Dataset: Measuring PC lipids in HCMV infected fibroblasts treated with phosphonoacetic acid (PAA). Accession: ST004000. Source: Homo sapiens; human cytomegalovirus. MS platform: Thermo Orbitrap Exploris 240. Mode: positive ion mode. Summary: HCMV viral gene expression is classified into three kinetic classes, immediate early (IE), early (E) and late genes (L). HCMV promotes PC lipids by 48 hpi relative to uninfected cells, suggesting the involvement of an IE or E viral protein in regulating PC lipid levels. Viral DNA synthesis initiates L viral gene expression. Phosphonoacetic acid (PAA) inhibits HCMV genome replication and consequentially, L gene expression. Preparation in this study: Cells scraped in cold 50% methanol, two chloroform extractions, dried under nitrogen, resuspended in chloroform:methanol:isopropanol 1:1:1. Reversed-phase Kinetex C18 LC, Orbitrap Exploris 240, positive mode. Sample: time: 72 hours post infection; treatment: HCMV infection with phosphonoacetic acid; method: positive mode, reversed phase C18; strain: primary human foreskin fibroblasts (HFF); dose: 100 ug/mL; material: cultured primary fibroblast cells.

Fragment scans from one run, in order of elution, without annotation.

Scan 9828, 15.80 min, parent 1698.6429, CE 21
m/z,Abund
162.7005,1.00
521.4380,1.00
1075.7721,0.99
750.4955,0.97
178.7926,0.90
251.8247,0.88
262.2059,0.88
773.9241,0.87

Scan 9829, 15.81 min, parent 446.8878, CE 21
m/z,Abund
174.9380,1.00
149.0231,0.47
155.1816,0.34
309.7823,0.31
67.9977,0.29

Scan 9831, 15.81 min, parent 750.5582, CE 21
m/z,Abund
88.1120,1.00
750.5584,0.61
607.3906,0.02

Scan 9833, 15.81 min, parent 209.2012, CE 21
m/z,Abund
209.2010,1.00
149.0232,0.04
167.0336,0.01

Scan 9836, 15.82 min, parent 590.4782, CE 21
m/z,Abund
102.1278,1.00
409.3125,0.16
119.0470,0.13

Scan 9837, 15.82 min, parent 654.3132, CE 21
m/z,Abund
88.1120,1.00
131.1268,0.21
89.1154,0.19
523.2361,0.17
481.7977,0.17
112.0435,0.17
106.9250,0.17
366.3566,0.16
93.8669,0.15
409.3677,0.14
73.9105,0.14

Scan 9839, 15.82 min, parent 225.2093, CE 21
m/z,Abund
102.1276,1.00
100.1121,0.99
88.1121,0.13
143.1181,0.08

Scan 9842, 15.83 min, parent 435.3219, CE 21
m/z,Abund
435.3250,1.00
241.2580,0.23
152.8355,0.22
254.1481,0.20
114.0959,0.20
401.8163,0.19
122.8754,0.19

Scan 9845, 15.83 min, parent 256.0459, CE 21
m/z,Abund
256.0460,1.00
194.0092,0.61
88.0757,0.09

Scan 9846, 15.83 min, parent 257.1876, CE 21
m/z,Abund
257.1875,1.00
195.0125,0.04
196.0058,0.02
70.8806,0.01
85.9728,0.01
82.0207,0.01

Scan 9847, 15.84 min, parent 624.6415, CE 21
m/z,Abund
88.1121,1.00
624.6322,0.46
565.5656,0.24
239.0941,0.11
537.5358,0.11
80.9479,0.10
221.0848,0.09
295.1029,0.09
564.0294,0.08
281.2953,0.07
512.1835,0.07
561.8305,0.07
376.6862,0.07
93.0781,0.07
363.7391,0.07
255.8962,0.06
315.3746,0.06
93.0577,0.06

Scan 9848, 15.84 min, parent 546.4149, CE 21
m/z,Abund
156.1383,1.00
294.0852,0.38
275.7730,0.36
65.0855,0.34
70.9782,0.33
62.0450,0.33
297.9850,0.31
270.8995,0.29

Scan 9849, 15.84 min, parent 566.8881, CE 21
m/z,Abund
311.3144,1.00
283.2822,0.84
158.9644,0.74
310.3107,0.68
327.3364,0.64
282.2795,0.64
430.9138,0.55
328.3400,0.45
88.1120,0.42
300.3083,0.41
299.3051,0.39
530.1631,0.39
150.1724,0.37
553.2454,0.36
78.8883,0.34
440.3441,0.34
108.8434,0.34
98.0795,0.34
512.1923,0.33
483.5535,0.33
85.9420,0.32

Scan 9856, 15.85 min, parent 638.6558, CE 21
m/z,Abund
102.1278,1.00
398.1448,0.14
107.0614,0.14
211.9377,0.14
446.7222,0.13
162.0740,0.12
389.7172,0.12
269.9657,0.12
253.2992,0.11
534.9341,0.11

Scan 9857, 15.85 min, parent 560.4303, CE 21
m/z,Abund
170.1541,1.00
158.9643,0.73
132.1458,0.51
133.8680,0.48
518.0240,0.44
162.0156,0.43
346.9435,0.42
138.0566,0.42
70.9164,0.42
165.8432,0.41
142.0756,0.40
210.2078,0.39

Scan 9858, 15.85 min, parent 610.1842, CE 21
m/z,Abund
610.1826,1.00
355.0699,0.76
74.0964,0.13
565.5748,0.12
106.9755,0.10
104.0833,0.09

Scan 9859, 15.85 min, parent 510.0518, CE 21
m/z,Abund
182.0799,1.00
60.0268,0.87
90.0612,0.73
124.8758,0.71
373.1866,0.70

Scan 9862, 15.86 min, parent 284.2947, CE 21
m/z,Abund
284.2946,1.00
284.0562,0.01

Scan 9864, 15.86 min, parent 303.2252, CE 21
m/z,Abund
102.1277,1.00
88.1123,0.14
109.8759,0.09
205.1629,0.07

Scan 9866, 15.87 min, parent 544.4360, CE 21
m/z,Abund
227.0833,1.00
64.9775,0.68
359.2691,0.51
398.4244,0.47
79.9419,0.46
115.0465,0.46
138.8382,0.42
59.0246,0.42
105.8484,0.42
497.9712,0.41
499.1537,0.41

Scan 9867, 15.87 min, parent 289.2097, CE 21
m/z,Abund
88.1119,1.00
263.2637,0.13
158.0177,0.12
223.2687,0.11
264.7143,0.11

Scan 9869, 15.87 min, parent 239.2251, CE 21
m/z,Abund
102.1276,1.00
107.0746,0.08
79.0167,0.07
99.0925,0.07

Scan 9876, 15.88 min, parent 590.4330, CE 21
m/z,Abund
102.1276,1.00
590.4313,0.49
193.8956,0.19
103.9643,0.18
88.1123,0.18

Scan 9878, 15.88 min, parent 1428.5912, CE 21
m/z,Abund
969.3437,1.00
1414.6423,0.84
383.7632,0.84
575.7827,0.80
149.8077,0.80
646.3688,0.69

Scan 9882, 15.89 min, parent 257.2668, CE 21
m/z,Abund
257.2669,1.00
195.0125,0.03
196.0053,0.02
58.9047,0.01
141.8341,0.01
72.0629,0.01
54.0363,0.01
192.8573,0.01

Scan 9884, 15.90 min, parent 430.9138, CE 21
m/z,Abund
158.9640,1.00
430.9144,0.17
64.9775,0.15
60.0808,0.10
311.2926,0.06
316.1461,0.04
201.0272,0.03
215.7468,0.03
118.9030,0.03
60.9284,0.03
65.8869,0.03

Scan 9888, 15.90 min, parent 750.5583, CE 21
m/z,Abund
88.1121,1.00
650.8455,0.26
349.3947,0.24
516.1025,0.23
89.1153,0.23
128.1234,0.21
543.0095,0.21
700.9044,0.21

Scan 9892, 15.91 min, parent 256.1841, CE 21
m/z,Abund
256.1840,1.00
194.0091,0.04
125.1073,0.01
88.0757,0.01

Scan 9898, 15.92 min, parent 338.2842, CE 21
m/z,Abund
338.2864,1.00
256.2633,0.77
321.3149,0.21
303.3044,0.09

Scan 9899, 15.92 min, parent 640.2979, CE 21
m/z,Abund
102.1277,1.00
113.0182,0.19
199.1620,0.17

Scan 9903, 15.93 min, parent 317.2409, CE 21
m/z,Abund
102.1277,1.00
226.7635,0.10
77.9854,0.10
55.9240,0.10
174.0137,0.09
244.7976,0.09
240.2268,0.09
94.9482,0.09
205.1835,0.09
245.8905,0.08
167.8328,0.08

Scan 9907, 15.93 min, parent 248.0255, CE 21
m/z,Abund
248.0255,1.00
174.9729,0.19
136.0180,0.04
195.7767,0.04

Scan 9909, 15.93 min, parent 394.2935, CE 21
m/z,Abund
209.1170,1.00
150.0266,0.63
198.1668,0.44
326.6958,0.39
139.9615,0.37
233.1082,0.37
129.8335,0.36
65.0122,0.35
195.7764,0.34
150.8602,0.34
151.0281,0.33

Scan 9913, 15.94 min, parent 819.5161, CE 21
m/z,Abund
156.1747,1.00
156.1383,0.78
632.4770,0.70
270.1230,0.68
143.8147,0.66
174.2187,0.64
173.2181,0.62
437.3814,0.60

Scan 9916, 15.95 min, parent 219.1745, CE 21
m/z,Abund
219.1743,1.00
105.9145,0.02
105.8909,0.02
197.0837,0.02

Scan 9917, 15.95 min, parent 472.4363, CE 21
m/z,Abund
102.1279,1.00
64.9774,0.54
398.8210,0.48
55.0493,0.47

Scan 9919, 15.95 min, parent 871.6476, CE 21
m/z,Abund
209.2011,1.00
161.8578,0.13
674.1492,0.12
849.0145,0.12
411.2578,0.12
391.2116,0.12
219.9861,0.11
505.5271,0.11
115.0857,0.11
557.8383,0.11
490.4253,0.11
776.9177,0.10
145.9124,0.10
567.0798,0.10

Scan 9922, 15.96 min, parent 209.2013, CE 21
m/z,Abund
209.2010,1.00
149.0232,0.04
167.0337,0.01

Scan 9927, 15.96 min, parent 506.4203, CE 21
m/z,Abund
116.1070,1.00
64.0665,0.67
83.9382,0.66
136.1808,0.63
344.6968,0.62

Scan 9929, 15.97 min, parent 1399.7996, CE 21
m/z,Abund
1396.7307,1.00
236.9753,0.69
1198.5747,0.67
399.9380,0.63
1177.5028,0.62
543.8068,0.59
160.1124,0.58
718.1951,0.58
177.9214,0.55
680.4729,0.53
730.3546,0.52

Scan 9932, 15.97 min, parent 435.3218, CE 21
m/z,Abund
435.3261,1.00
252.2500,0.35
95.0730,0.33
66.8983,0.26
249.1356,0.25
217.0914,0.25
118.9699,0.24

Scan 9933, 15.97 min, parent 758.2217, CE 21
m/z,Abund
758.2217,1.00
299.0616,0.24
415.0369,0.17
281.0511,0.14
429.0885,0.14
355.0699,0.12
503.1085,0.11
359.0296,0.10
149.0451,0.07
341.0175,0.07
221.0846,0.05
225.0429,0.04
102.1275,0.04
437.5181,0.04
239.0950,0.04
184.0733,0.04
349.9354,0.04
448.1762,0.03
140.1653,0.03
90.8987,0.03
505.5092,0.03

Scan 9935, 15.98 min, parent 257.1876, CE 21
m/z,Abund
257.1874,1.00
195.0129,0.03
157.0790,0.01
196.0049,0.01
78.0029,0.01
127.0167,0.01
81.9597,0.01
77.9687,0.01

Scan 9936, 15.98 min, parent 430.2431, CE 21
m/z,Abund
158.9640,1.00
430.2437,0.60
60.0808,0.14
64.9775,0.11
360.0315,0.07
279.1819,0.05
95.9591,0.05
69.9849,0.05

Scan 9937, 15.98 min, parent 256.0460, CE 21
m/z,Abund
256.0459,1.00
194.0091,0.65
125.1074,0.12
88.0757,0.07

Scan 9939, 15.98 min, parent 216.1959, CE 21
m/z,Abund
184.1698,1.00
198.1853,0.60
216.1956,0.43
126.1277,0.28
62.0015,0.19
144.8723,0.18

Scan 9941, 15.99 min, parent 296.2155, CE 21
m/z,Abund
296.2155,1.00
207.1855,0.46
125.1073,0.20

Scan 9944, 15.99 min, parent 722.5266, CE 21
m/z,Abund
722.5263,1.00
663.4544,0.29
607.3904,0.26
551.3287,0.20
495.2656,0.10
323.2358,0.02
86.1051,0.02
124.0847,0.02
229.1149,0.02
170.8492,0.02
442.0305,0.02
257.8687,0.02

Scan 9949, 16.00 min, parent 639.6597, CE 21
m/z,Abund
102.1276,1.00
639.6584,0.47
171.1060,0.22
306.2532,0.19
103.1315,0.18
600.5721,0.16

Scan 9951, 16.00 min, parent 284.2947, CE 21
m/z,Abund
284.2946,1.00
284.0560,0.01

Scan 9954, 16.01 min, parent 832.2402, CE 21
m/z,Abund
832.2380,1.00
355.0695,0.58
299.0617,0.16
281.0510,0.12
221.0845,0.09
170.1895,0.09
239.0947,0.08
548.0879,0.08
359.0288,0.07
158.1122,0.07
816.0506,0.07
376.7911,0.07
149.0447,0.07
314.0213,0.06
121.0031,0.06
397.1612,0.06
397.1190,0.06
